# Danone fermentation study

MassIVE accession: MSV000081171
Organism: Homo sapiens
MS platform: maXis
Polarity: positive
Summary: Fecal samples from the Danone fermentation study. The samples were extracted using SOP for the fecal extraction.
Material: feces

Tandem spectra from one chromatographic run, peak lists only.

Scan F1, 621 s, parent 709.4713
365.137	999
687.140	941
687.472	698
686.805	586
706.148	503
706.483	468
705.816	403
687.808	267
706.814	256
366.139	205
705.479	143
707.147	105
707.488	88
707.410	75
337.103	72
707.621	70
688.138	68
367.150	53
365.090	43
688.477	43
447.287	35
686.965	33

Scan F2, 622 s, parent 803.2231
803.221	999
801.574	185
801.237	143
87.043	76
800.546	58
800.897	44
467.302	43
554.374	41
101.095	36
795.547	34
305.874	32
563.387	32
796.552	32
99.080	31
799.926	31
325.223	31
409.268	31
117.090	29
389.275	29
496.332	28
687.142	27
159.136	26

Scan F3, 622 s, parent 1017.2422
1017.238	999
795.542	458
853.585	415
563.378	392
737.502	294
679.464	280
621.419	267
117.089	235
911.621	227
505.332	209
1015.702	201
99.082	193
969.661	162
912.633	158
680.469	156
854.593	156
622.418	144
389.253	138
447.297	134
175.133	127
233.175	127
970.687	125

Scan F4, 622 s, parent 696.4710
696.466	999
693.556	334
694.559	221
693.131	135
692.794	130
693.465	124
630.538	114
693.795	92
175.134	87
496.831	87
694.506	84
87.043	82
101.092	82
694.819	79
316.147	74
371.236	74
387.221	73
409.283	73
545.367	71
505.337	69
423.770	68
693.650	68

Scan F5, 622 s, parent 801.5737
801.572	999
117.093	384
331.219	367
409.272	299
670.958	278
313.198	276
583.388	266
186.126	260
325.222	260
737.507	258
799.540	235
389.248	233
799.916	233
679.471	228
795.544	225
273.188	212
233.177	207
157.121	205
621.409	205
467.300	202
496.327	200
467.811	187

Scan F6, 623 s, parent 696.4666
696.471	999
693.570	375
693.135	220
694.566	166
693.468	154
87.045	131
389.263	119
693.506	118
467.298	102
287.187	101
337.106	93
379.240	90
621.418	89
692.809	87
631.398	84
117.091	80
81.030	77
227.812	77
315.197	75
99.079	74
354.245	72
446.279	72

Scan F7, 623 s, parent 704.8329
365.137	999
687.136	485
686.799	460
687.472	235
366.151	168
87.045	156
677.445	109
701.497	98
157.121	94
621.412	88
273.187	86
634.435	86
701.807	86
244.164	84
700.979	84
561.369	83
701.466	80
101.096	78
117.088	75
702.608	75
505.334	72
139.071	67

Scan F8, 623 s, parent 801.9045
801.905	999
117.088	574
505.333	403
438.789	315
621.404	312
799.929	284
175.132	266
409.271	247
496.334	238
563.367	232
467.307	226
525.362	223
799.591	223
215.149	202
680.469	202
796.537	202
389.259	199
622.424	192
87.044	189
526.260	189
583.392	189

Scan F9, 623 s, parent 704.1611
365.135	999
704.154	186
366.140	132
87.044	115
702.507	109
305.873	93
81.031	92
686.794	88
563.379	84
702.155	83
687.144	81
701.488	72
99.079	71
267.181	70
371.241	64
380.246	63
447.299	63
244.164	57
389.253	57
437.276	57
687.469	55
117.092	54

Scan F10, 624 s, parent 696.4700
696.466	999
693.568	284
692.789	153
693.475	134
694.573	113
215.148	102
611.404	83
99.078	76
495.315	75
621.413	74
692.482	74
302.707	71
81.032	70
305.211	70
273.191	64
226.962	62
287.185	62
559.350	62
117.094	61
553.863	61
255.151	59
661.443	58

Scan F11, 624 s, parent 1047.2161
1047.218	999
1018.711	288
1045.243	198
1019.206	187
1044.724	165
1044.226	129
1019.738	108
87.045	84
1044.675	78
852.578	72
313.206	69
447.294	63
337.104	59
1020.197	53
1019.669	48
505.322	47
1043.843	47
215.141	40
935.371	37
1044.611	37
514.292	36
821.513	36

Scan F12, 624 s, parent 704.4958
365.136	999
704.486	417
686.808	320
87.045	229
687.141	197
267.179	149
117.090	122
366.134	122
687.483	119
99.081	115
438.289	112
702.491	107
115.074	95
305.873	93
380.243	92
233.176	81
244.163	72
157.123	71
235.160	71
698.831	66
101.095	65
383.266	65

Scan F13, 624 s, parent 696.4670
696.468	999
693.569	179
694.815	130
692.808	96
694.594	85
81.029	84
693.447	77
467.302	76
117.087	75
296.197	75
325.221	73
87.045	72
438.282	72
302.211	69
247.833	63
408.257	63
694.567	62
694.492	60
365.140	58
622.427	56
175.133	55
447.290	53

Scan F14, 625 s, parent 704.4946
365.137	999
704.485	293
87.043	173
99.080	143
447.291	137
686.810	134
366.148	131
117.089	120
325.223	116
389.247	107
679.472	106
496.331	100
687.469	98
554.378	97
702.509	97
621.417	93
438.291	83
409.267	80
380.240	77
101.095	74
700.814	74
267.179	65

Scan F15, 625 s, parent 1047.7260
1047.726	999
1045.248	267
1044.710	184
1044.247	107
1045.728	84
1018.702	69
1019.208	61
1024.218	58
950.949	40
679.467	39
1024.698	35
175.134	34
87.046	33
429.300	33
967.187	31
969.676	31
952.731	31
912.628	29
261.175	28
735.485	28
157.121	27
563.376	27

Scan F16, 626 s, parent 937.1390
937.138	999
934.163	264
913.619	192
934.662	187
935.155	148
914.138	143
176.148	121
933.680	109
901.612	83
932.669	83
687.124	82
885.622	82
922.962	71
649.492	70
902.003	70
686.448	66
331.239	63
157.119	61
775.552	61
933.728	60
227.963	58
658.933	58

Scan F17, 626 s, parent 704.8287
365.134	999
87.044	318
702.506	191
366.138	173
305.872	171
186.123	156
117.092	154
233.172	154
563.376	154
409.264	138
438.284	136
351.220	131
702.841	125
363.919	121
679.451	117
99.079	113
661.447	108
389.252	106
157.121	104
313.197	104
203.123	99

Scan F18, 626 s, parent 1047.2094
1047.210	999
1044.724	170
1045.239	151
1044.237	146
1024.716	66
117.090	64
1023.730	55
1024.213	48
87.043	47
1025.214	41
1044.165	38
505.341	33
737.497	33
911.648	29
1019.218	28
145.085	26
447.294	25
563.379	25
1018.714	25
1011.199	24
622.427	24
619.404	23

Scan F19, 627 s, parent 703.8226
365.134	999
87.043	730
703.813	483
233.173	403
467.306	349
363.919	300
621.421	290
679.455	262
447.297	252
186.123	235
699.969	215
563.378	212
81.031	207
175.131	207
215.145	205
389.255	182
157.124	179
185.118	179
273.184	175
325.223	174
438.290	172
99.080	170

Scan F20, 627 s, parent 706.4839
706.485	999
365.136	210
704.491	84
704.830	62
704.158	57
366.139	39
447.299	37
87.043	36
81.031	34
679.465	34
704.970	31
117.092	30
703.817	30
331.214	27
438.286	26
621.415	24
686.803	24
525.349	24
687.135	24
99.080	23
247.829	22
389.251	21

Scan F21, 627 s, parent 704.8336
365.137	999
704.829	782
87.044	421
117.090	337
325.226	317
505.329	292
175.134	252
389.254	248
409.272	246
438.285	244
81.032	241
233.179	240
447.292	237
679.469	221
496.328	211
525.347	211
563.377	195
366.138	183
186.125	181
383.266	180
621.415	173
554.377	172

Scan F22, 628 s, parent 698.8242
696.469	999
696.130	668
696.810	662
559.518	519
447.294	279
560.521	263
87.043	225
306.205	220
697.137	211
267.174	210
247.837	200
467.308	194
117.092	192
380.246	189
563.374	180
621.418	179
186.122	171
81.031	165
679.462	165
695.483	159
467.811	155
525.359	155

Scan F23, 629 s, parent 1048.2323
1048.232	999
1046.707	613
1045.245	139
1045.747	120
1044.725	118
1044.219	76
1046.256	76
679.463	44
1024.202	38
87.045	38
563.375	29
1023.687	28
1046.186	26
853.586	20
1046.576	20
621.445	20
970.648	20
447.289	19
911.616	19
738.504	19
1024.711	19
621.406	18

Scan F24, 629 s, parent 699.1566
696.469	999
696.140	849
696.803	773
305.875	660
87.044	544
99.080	542
559.519	533
117.093	474
563.377	453
273.186	436
175.132	428
505.336	396
81.030	368
560.519	362
679.462	347
233.174	341
496.331	286
389.254	284
325.223	273
525.852	260
621.421	258
186.123	243

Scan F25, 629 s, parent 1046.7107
1046.708	999
1044.737	273
1044.222	198
87.043	96
1023.719	70
1024.206	65
853.597	63
911.625	61
447.288	55
621.420	52
1027.713	51
795.542	50
1045.167	48
505.335	47
313.197	44
175.138	44
1044.153	43
1024.704	42
912.626	41
622.425	39
679.459	36
969.674	34

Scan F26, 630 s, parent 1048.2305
1048.231	999
1046.707	380
1045.252	151
1045.746	110
1046.255	76
1044.241	69
1044.730	59
447.296	33
911.637	27
505.335	26
969.673	26
621.415	20
563.377	20
679.468	20
117.090	19
1023.692	19
1024.234	19
157.125	18
854.594	17
853.593	17
1024.200	16
1045.648	16

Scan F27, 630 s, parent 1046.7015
1046.710	999
1044.728	213
1044.232	205
87.044	86
737.494	80
795.554	75
505.340	65
679.464	63
853.583	61
1023.713	56
563.372	46
1024.205	45
175.133	44
911.621	41
157.120	37
447.294	36
621.422	36
738.505	35
99.079	33
1027.728	33
206.140	32
1043.290	31

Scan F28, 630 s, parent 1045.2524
1045.257	999
679.456	550
87.042	432
1024.204	355
795.546	313
621.421	282
1027.714	282
853.589	270
911.628	266
563.375	235
1042.787	189
203.129	173
505.331	166
737.505	162
244.172	160
175.133	146
117.089	144
970.646	142
1023.704	142
200.126	138
680.479	128
1041.806	108

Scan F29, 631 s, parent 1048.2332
1048.233	999
1046.711	304
1045.750	170
1045.245	137
1046.252	81
1044.226	53
1044.727	49
87.043	24
911.630	21
1046.170	20
795.543	19
737.491	17
1024.711	16
99.078	14
796.555	14
621.422	14
1023.707	13
175.131	12
115.074	12
1046.529	11
1024.197	11
117.092	10

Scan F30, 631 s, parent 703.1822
117.092	999
365.138	776
175.133	717
505.331	714
679.458	657
447.294	618
99.080	589
389.251	574
621.418	522
409.265	489
496.330	475
371.246	457
267.176	450
215.143	434
87.044	419
380.247	414
525.353	413
247.831	392
563.379	380
467.312	364
467.811	362
305.875	344

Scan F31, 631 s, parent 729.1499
706.482	999
706.817	624
706.149	612
685.437	594
727.475	358
686.443	357
707.154	220
705.480	133
687.445	132
725.582	87
705.792	79
725.837	79
706.564	78
727.560	78
726.524	74
725.491	71
707.831	69
726.147	67
117.087	61
333.201	61
707.482	61
685.376	55

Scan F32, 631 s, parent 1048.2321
1048.229	999
1046.704	211
1045.752	138
1045.245	125
1046.253	88
1044.728	33
1044.234	33
87.044	28
737.502	20
563.372	17
853.591	16
1023.713	14
795.533	13
911.624	12
1024.718	12
621.421	12
680.461	12
738.509	10
796.552	10
679.457	10
389.261	9
969.672	9

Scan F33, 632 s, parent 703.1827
679.463	999
117.089	879
621.419	759
563.378	695
365.136	691
699.481	681
447.294	679
267.177	669
186.125	665
438.289	590
389.252	574
467.312	564
496.330	519
175.133	508
305.871	499
525.348	465
505.333	455
87.043	454
81.029	428
244.166	414
554.375	409
233.174	405

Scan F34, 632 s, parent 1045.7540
1045.761	999
1044.241	286
87.044	245
853.592	214
911.631	203
737.504	201
679.458	160
621.422	140
969.674	132
1043.294	122
795.549	119
505.336	111
157.124	98
796.542	97
563.374	87
1027.700	86
447.283	84
389.259	83
912.624	80
1043.754	74
564.374	72
622.429	72

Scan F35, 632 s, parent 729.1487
706.487	999
706.146	873
685.434	825
706.824	684
727.470	465
686.439	425
707.157	303
725.831	169
707.483	145
727.576	105
726.497	99
725.594	94
725.534	90
727.409	74
705.799	68
687.433	67
725.991	66
706.407	64
335.216	63
706.304	62
708.151	57
706.762	55

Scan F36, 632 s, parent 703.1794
679.460	999
117.090	964
175.133	728
305.875	717
186.124	670
409.265	664
438.287	661
563.378	653
447.291	640
505.333	595
99.080	552
233.175	545
467.309	540
325.220	528
157.121	502
244.164	485
365.137	475
81.031	450
247.829	448
621.419	446
215.144	440
699.163	419

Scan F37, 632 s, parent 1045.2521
1045.250	999
679.460	412
737.509	376
795.539	342
563.383	275
505.335	240
621.422	240
853.581	230
738.502	199
680.466	196
447.292	192
389.251	169
87.043	166
970.670	166
911.625	152
1024.194	149
1024.695	118
1042.773	115
115.075	113
796.560	106
969.669	106
1023.711	105

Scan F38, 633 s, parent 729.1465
706.490	999
706.153	782
706.820	534
685.438	431
686.440	393
727.469	355
707.153	335
725.829	148
707.489	128
725.489	122
725.535	89
727.587	88
726.589	87
726.515	85
725.592	81
687.443	76
685.374	68
706.416	63
725.158	63
215.142	55
662.633	53
706.070	52

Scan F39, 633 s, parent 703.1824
679.463	999
117.090	961
365.139	942
305.873	912
447.293	901
325.220	859
175.132	857
621.419	847
389.250	826
99.080	748
267.177	727
438.290	677
505.334	650
496.332	641
563.375	625
186.123	613
698.825	601
81.031	599
467.313	599
247.831	577
496.830	561
306.209	526

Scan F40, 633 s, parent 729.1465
706.485	999
706.821	699
706.157	665
685.440	441
707.154	287
727.474	245
686.441	219
725.499	211
725.825	199
687.451	105
707.488	70
725.596	66
726.598	66
87.044	58
727.540	54
705.761	53
337.099	50
686.364	47
726.510	46
727.605	45
247.828	41
725.435	41

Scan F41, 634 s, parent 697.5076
117.092	999
447.295	948
467.314	901
389.253	853
563.376	850
409.265	799
267.183	758
438.288	717
505.334	665
525.357	612
215.143	575
175.131	565
380.248	548
244.165	543
351.223	531
99.081	521
305.870	502
302.206	465
233.175	421
325.218	421
679.456	417
186.122	414

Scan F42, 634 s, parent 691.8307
117.092	999
689.442	915
233.172	543
137.107	523
175.137	503
87.045	317
195.807	317
215.147	317
302.209	314
689.372	284
689.614	267
206.141	263
273.195	240
186.126	236
679.450	230
688.603	219
563.377	216
487.320	202
688.487	196
195.148	189
688.138	189
337.102	186

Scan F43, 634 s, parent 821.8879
821.888	999
820.235	532
802.905	208
706.481	174
803.211	148
803.560	141
819.907	122
819.584	90
533.338	85
559.518	82
818.132	82
685.443	80
505.358	76
255.074	70
337.084	68
714.000	68
779.791	66
819.256	66
87.043	64
337.115	64
734.526	63
735.490	63

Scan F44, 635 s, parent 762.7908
101.070	999
706.153	742
706.484	705
706.821	458
707.159	126
707.488	103
283.264	65
707.827	65
760.035	54
370.244	52
759.608	52
760.537	52
102.072	50
706.725	50
81.030	49
538.339	48
701.230	44
367.203	40
307.953	39
186.127	37
365.161	35
728.494	35

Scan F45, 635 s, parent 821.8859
821.888	999
820.224	388
819.882	221
706.813	209
803.223	206
803.553	171
802.882	168
706.477	156
706.146	154
87.043	141
819.659	90
819.625	84
81.035	74
818.634	65
818.672	60
256.161	59
818.258	59
818.932	57
803.917	56
818.884	56
353.076	54
818.584	54

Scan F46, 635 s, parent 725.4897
706.487	999
706.151	972
706.820	702
685.438	391
725.494	366
707.148	273
686.434	244
723.503	67
663.435	62
447.292	57
723.559	57
723.615	54
722.500	53
244.166	51
723.156	51
723.821	48
722.625	47
719.440	46
198.120	45
680.983	45
701.299	45
705.791	43

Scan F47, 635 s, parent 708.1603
706.484	999
706.151	816
705.802	29
704.837	28
705.166	23
365.137	20

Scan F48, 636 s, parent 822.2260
822.222	999
803.216	398
820.249	332
820.580	332
819.906	244
818.582	224
706.485	218
803.890	149
819.656	116
802.887	107
387.242	86
706.158	86
706.807	86
818.927	80
819.594	77
101.098	75
820.050	74
806.881	72
746.716	66
810.591	64
803.548	63
296.191	60

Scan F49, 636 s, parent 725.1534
706.152	999
706.489	614
725.157	594
706.818	593
685.433	426
707.150	354
686.447	182
721.517	128
723.612	106
706.931	101
687.450	99
87.045	91
723.498	90
722.526	85
663.435	67
117.092	54
611.400	54
101.073	53
583.387	53
699.502	52
708.073	50
115.075	49

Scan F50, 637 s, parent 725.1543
706.485	999
706.148	891
725.155	793
706.820	640
685.439	567
686.440	363
707.157	273
723.501	148
723.175	143
117.089	84
87.047	79
99.081	71
723.591	62
272.166	60
705.806	57
387.233	52
721.448	51
445.285	49
687.454	48
721.599	47
173.118	46
157.120	45

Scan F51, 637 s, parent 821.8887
821.888	999
820.237	329
87.044	143
802.897	134
819.894	132
706.485	127
803.219	117
706.829	98
803.579	86
786.519	71
818.533	70
803.906	63
819.652	63
707.166	62
806.547	62
815.570	61
757.040	58
819.600	57
647.346	52
685.433	52
707.452	52
719.851	50

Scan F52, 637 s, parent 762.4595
101.070	999
706.486	666
706.820	567
706.147	540
707.150	264
707.484	139
445.234	132
759.013	76
758.499	73
759.580	64
759.497	60
337.102	52
101.044	49
760.569	47
698.732	46
706.423	44
631.407	43
706.279	43
760.771	42
719.468	40
200.122	36
699.175	36

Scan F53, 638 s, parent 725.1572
725.156	999
706.150	874
706.488	790
706.821	557
685.438	476
707.157	213
723.508	188
686.435	135
723.171	133
87.046	97
721.501	66
101.070	59
722.513	56
229.145	49
305.198	49
707.821	48
721.820	48
101.094	44
707.497	43
175.132	40
723.585	38
315.202	37

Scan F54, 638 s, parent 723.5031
685.432	999
706.153	603
706.493	579
87.043	408
721.521	348
723.496	348
686.440	307
706.824	244
283.265	205
101.097	200
721.589	188
664.466	183
466.806	174
267.176	164
117.089	140
719.518	140
233.178	135
720.603	133
157.119	130
322.900	125
408.753	121
553.364	118

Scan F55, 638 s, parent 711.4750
707.488	999
707.821	953
708.157	497
366.139	299
365.138	263
711.471	255
706.821	154
708.483	112
707.167	105
709.582	90
707.411	86
475.287	82
367.139	80
117.093	78
337.101	75
708.593	72
175.131	66
416.258	66
331.210	61
350.221	56
325.221	54
533.326	54

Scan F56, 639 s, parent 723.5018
685.436	999
706.144	999
706.488	727
723.498	646
721.499	425
87.043	411
721.595	394
686.431	343
200.125	309
186.122	302
706.826	289
283.278	228
685.350	228
720.619	204
261.169	200
713.039	194
284.268	190
495.318	187
680.470	184
467.818	177
720.530	173
673.814	166

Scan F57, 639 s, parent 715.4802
715.485	999
712.144	361
711.812	303
712.586	127
713.471	108
475.286	98
711.483	89
679.473	84
117.090	83
389.255	82
713.563	82
115.074	79
713.836	79
284.205	76
331.220	74
712.678	74
366.143	73
712.476	73
296.198	71
283.267	70
157.124	68
561.357	68

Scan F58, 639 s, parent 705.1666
705.170	999
679.458	496
365.137	453
117.091	443
467.309	442
438.289	433
621.419	418
447.292	416
267.176	414
325.217	405
247.833	390
496.331	360
389.251	347
175.133	333
233.175	316
244.165	314
305.871	300
215.144	280
157.121	276
99.080	274
505.337	260
186.124	252

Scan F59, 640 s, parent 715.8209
715.820	999
87.043	217
712.473	142
713.830	113
200.120	82
714.161	74
713.479	73
117.091	71
286.850	71
445.271	65
316.204	63
115.077	59
235.163	59
408.262	59
466.300	56
660.437	54
712.141	52
181.819	51
712.926	50
683.716	48
713.588	48
354.241	46

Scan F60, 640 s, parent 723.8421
685.436	999
706.155	932
706.488	811
723.838	771
87.044	573
706.820	320
721.616	312
287.184	311
721.521	307
258.163	305
117.093	253
438.293	211
722.192	205
621.418	203
99.080	196
721.835	180
686.422	178
663.454	155
706.414	155
389.260	153
244.164	148
285.856	146

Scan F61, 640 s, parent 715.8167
715.818	999
712.133	129
712.465	94
81.029	90
712.507	84
337.103	83
403.242	65
371.237	60
215.152	57
714.161	57
445.275	55
712.808	55
446.282	54
563.382	54
713.548	54
679.461	51
712.591	51
713.830	51
680.464	50
87.040	47
117.092	47
714.208	47

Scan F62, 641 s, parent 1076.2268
1076.238	999
1073.254	219
1048.224	173
1073.761	172
1074.253	154
1047.737	132
87.044	131
1048.742	126
200.121	117
1053.727	75
417.241	48
1052.697	46
705.498	45
337.108	44
631.402	42
1040.481	38
505.436	37
702.479	35
786.503	35
1053.212	35
1009.724	32
1049.220	32

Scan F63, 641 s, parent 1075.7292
1075.730	999
1073.252	459
1073.755	340
87.043	126
1047.734	113
1048.252	106
99.081	65
1052.695	52
1048.736	49
157.125	38
1048.120	38
258.158	37
436.783	37
1052.745	36
1053.736	36
997.633	33
444.000	32
770.440	31
734.300	30
1019.231	30
1074.024	30
337.105	30
